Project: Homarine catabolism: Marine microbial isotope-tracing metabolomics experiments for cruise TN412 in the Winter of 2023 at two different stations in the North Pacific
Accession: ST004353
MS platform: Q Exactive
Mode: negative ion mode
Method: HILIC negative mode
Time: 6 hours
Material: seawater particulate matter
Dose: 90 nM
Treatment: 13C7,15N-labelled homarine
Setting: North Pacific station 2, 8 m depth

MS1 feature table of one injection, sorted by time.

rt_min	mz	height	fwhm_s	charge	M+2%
24.00	220.084	8.4e4	42	-	-
24.02	235.083	9.1e4	13	-	-
24.02	92.013	8.0e4	28	-	-
24.02	203.928	5.6e4	6	-	-
24.02	98.043	5.3e4	19	-	-
24.04	109.003	1.1e5	32	-	-
24.04	218.068	8.0e4	57	-	-
24.04	253.903	6.5e4	29	-	-
24.04	169.025	4.8e4	16	-	-
24.04	169.051	4.2e4	17	-	-
24.05	112.003	1.5e5	29	-	-
24.05	123.030	1.2e5	19	-	-
24.05	165.049	5.3e4	12	-	-
24.05	229.084	4.6e4	7	-	-
24.07	84.008	3.4e5	36	-	-
24.07	61.002	1.5e5	5	-	-
24.07	129.055	5.4e4	66	-	-
24.07	70.029	5.3e4	21	-	-
24.07	104.034	4.2e4	17	-	-
24.07	142.014	4.1e4	6	-	-
24.08	205.159	5.8e4	55	-	-
24.10	214.081	1.1e5	13	-	-
24.10	197.068	5.8e4	18	-	-
24.11	122.043	8.1e4	46	-	-
24.11	236.079	5.4e4	14	-	-
24.11	212.018	4.2e4	21	-	-
24.13	111.055	4.1e5	47	-	-
24.13	108.027	1.0e5	19	-	-
24.13	90.018	8.5e4	28	-	-
24.13	114.030	7.3e4	13	-	-
24.13	144.019	6.0e4	22	-	-
24.13	246.100	5.1e4	6	-	-
24.13	215.068	4.1e4	22	-	-
24.14	61.017	4.7e5	13	-	-
24.14	143.045	1.8e5	24	-	-
24.16	127.050	3.3e5	32	-	-
24.16	158.046	7.4e4	6	-	-
24.16	174.041	6.4e4	18	-	-
24.16	117.029	6.1e4	25	-	-
24.16	204.053	6.1e4	8	-	-
24.16	219.052	5.8e4	26	-	-
24.16	183.041	5.5e4	30	-	-
24.16	161.083	5.1e4	14	-	-
24.17	140.046	4.3e5	14	-	-
24.17	101.035	2.2e5	33	-	-
24.17	159.030	1.3e5	62	-	-
24.17	117.020	1.2e5	7	-	-
24.17	216.053	4.6e4	22	-	-
24.17	138.914	4.1e4	7	-	-
24.20	61.001	2.4e5	6	-	-
24.20	236.915	7.5e4	8	-	-
24.22	122.071	5.9e4	35	-	-
24.24	265.911	8.9e4	10	-	-
24.24	198.052	6.6e4	29	-	-
24.24	162.078	5.9e4	26	-	-
24.24	215.010	5.3e4	6	-	-
24.24	155.057	5.3e4	10	-	-
24.24	183.052	4.4e4	5	-	-
24.25	188.046	6.3e4	30	-	-
24.27	117.020	1.1e5	6	-	-
24.27	233.068	5.3e4	20	-	-
24.28	84.027	2.3e5	63	-	-
24.28	123.038	1.3e5	29	-	-
24.28	289.897	5.9e4	10	-	-
24.28	304.921	4.8e4	11	-	-
24.28	167.065	4.5e4	12	-	-
24.30	61.988	7.1e4	18	-	-
24.30	73.040	4.4e4	11	-	-
24.30	174.078	4.3e4	6	-	-
24.31	92.032	1.5e5	53	-	-
24.33	120.027	5.3e4	20	-	-
24.34	205.073	2.0e5	75	-	-
24.34	196.072	7.9e4	42	-	-
24.34	70.029	6.6e4	13	-	-
24.34	346.877	5.3e4	11	-	-
24.34	178.025	5.0e4	28	-	-
24.34	153.049	4.7e4	19	-	-
24.34	227.915	4.7e4	5	-	-
24.36	100.003	3.6e5	36	-	-
24.36	76.003	3.1e5	50	-	-
24.36	85.040	2.4e5	40	-	-
24.36	112.039	2.3e5	61	-	-
24.36	102.019	2.3e5	53	-	-
24.36	137.046	2.0e5	56	-	-
24.36	127.014	1.7e5	39	-	-
24.36	151.062	1.6e5	58	-	-
24.36	180.077	1.1e5	25	-	-
24.36	154.025	9.8e4	44	-	-
24.36	131.045	9.3e4	7	-	-
24.36	169.061	9.0e4	24	-	-
24.36	128.046	9.0e4	39	-	-
24.36	140.034	7.1e4	30	-	-
24.36	126.066	7.1e4	17	-	-
24.36	106.016	6.4e4	34	-	-
24.36	256.911	5.4e4	17	-	-
24.37	192.077	8.5e4	55	-	-
24.37	171.040	8.1e4	40	-	-
24.37	300.895	7.0e4	13	-	-
24.37	93.019	6.8e4	14	-	-
24.37	280.898	5.9e4	11	-	-
24.37	159.040	5.3e4	31	-	-
24.37	112.027	5.2e4	52	-	-
24.37	292.906	5.1e4	13	-	-
24.39	165.030	8.9e4	39	-	-
24.39	190.081	5.3e4	7	-	-
24.40	75.019	6.8e4	17	-	-
24.40	333.880	6.7e4	8	-	-
24.40	247.912	6.7e4	12	-	-
24.40	87.027	5.1e4	29	-	-
24.40	204.052	4.5e4	14	-	-
24.40	202.062	4.2e4	6	-	-
24.40	186.051	4.1e4	7	-	-
24.42	190.062	1.2e5	46	-	-
24.42	106.016	8.4e4	6	-	-
24.42	153.066	8.2e4	44	-	-
24.42	88.039	7.9e4	31	-	-
24.42	184.072	7.4e4	40	-	-
24.42	345.888	7.3e4	7	-	-
24.42	151.014	5.8e4	27	-	-
24.42	183.052	4.3e4	6	-	-
24.43	90.019	9.0e4	17	-	-
24.43	64.018	7.1e4	29	-	-
24.43	103.029	5.2e4	16	-	-
24.45	214.082	1.2e5	12	-	-
24.45	61.037	4.4e4	17	-	-
24.47	353.877	8.7e4	10	-	-
24.47	120.027	6.5e4	10	-	-
24.47	174.030	6.2e4	34	-	-
24.47	104.034	4.6e4	26	-	-
24.48	406.859	8.2e4	7	-	-
24.48	128.009	5.2e4	21	-	-
24.48	181.061	4.6e4	11	-	-
24.50	124.039	1.1e5	23	-	-
24.50	209.068	1.1e5	46	-	-
24.50	141.001	1.0e5	13	-	-
24.50	174.041	6.0e4	16	-	-
24.50	236.079	4.4e4	11	-	-
24.51	84.008	4.2e5	51	-	-
24.51	100.003	3.5e5	4	-	-
24.51	187.062	2.9e5	92	-	-
24.51	135.030	2.5e5	43	-	-
24.51	168.041	2.3e5	58	-	-
24.51	79.029	1.9e5	59	-	-
24.51	115.050	1.5e5	29	-	-
24.51	207.088	9.7e4	49	-	-
24.51	99.055	9.1e4	41	-	-
24.51	161.035	6.3e4	13	-	-
24.51	98.043	5.8e4	24	-	-
24.51	114.038	5.1e4	26	-	-
24.51	100.998	5.0e4	11	-	-
24.53	177.041	1.8e5	24	-	-
24.53	88.003	1.5e5	49	-	-
24.53	112.998	8.2e4	41	-	-
24.53	206.057	6.5e4	13	-	-
24.53	118.004	6.3e4	32	-	-
24.53	80.000	6.3e4	34	-	-
24.53	117.030	6.0e4	5	-	-
24.53	110.037	6.0e4	13	-	-
24.53	248.079	5.2e4	13	-	-
24.53	195.088	4.1e4	4	-	-
24.54	135.019	2.5e5	58	-	-
24.54	170.056	1.6e5	14	-	-
24.54	167.057	1.3e5	34	-	-
24.54	621.795	1.1e5	5	-	-
24.54	179.046	6.8e4	16	-	-
24.56	72.008	4.8e5	72	-	-
24.56	100.003	4.0e5	10	-	-
24.56	137.054	1.2e5	40	-	-
24.56	108.044	9.3e4	16	-	-
24.56	230.068	7.4e4	21	-	-
24.56	161.083	6.4e4	8	-	-
24.56	84.021	5.4e4	30	-	-
24.56	114.985	5.3e4	12	-	-
24.56	234.100	5.1e4	26	-	-
24.56	94.012	4.3e4	5	-	-
24.57	194.057	1.6e5	22	-	-
24.57	102.055	1.1e5	8	-	-
24.57	142.962	9.9e4	13	-	-
24.57	135.067	7.9e4	73	-	-
24.57	135.944	4.9e4	9	-	-
24.60	129.091	1.5e5	79	-	-
24.60	188.057	1.1e5	29	-	-
24.60	199.062	8.1e4	14	-	-
24.60	192.041	7.8e4	17	-	-
24.62	262.908	4.3e5	17	-	-
24.62	312.903	3.0e5	25	-	-
24.62	286.923	2.6e5	16	-	-
24.62	196.935	1.5e5	12	-	-
24.62	232.084	1.3e5	21	-	-
24.62	182.955	1.3e5	15	-	-
24.62	90.018	1.2e5	11	-	-
24.62	221.068	1.2e5	13	-	-
24.62	83.000	1.1e5	16	-	-
24.62	135.038	1.0e5	28	-	-
24.62	207.052	1.0e5	20	-	-
24.62	61.988	8.8e4	9	-	-
24.62	99.008	7.0e4	40	-	-
24.63	352.894	3.1e5	20	-	-
24.63	85.028	1.5e5	7	-	-
24.63	258.909	1.3e5	8	-	-
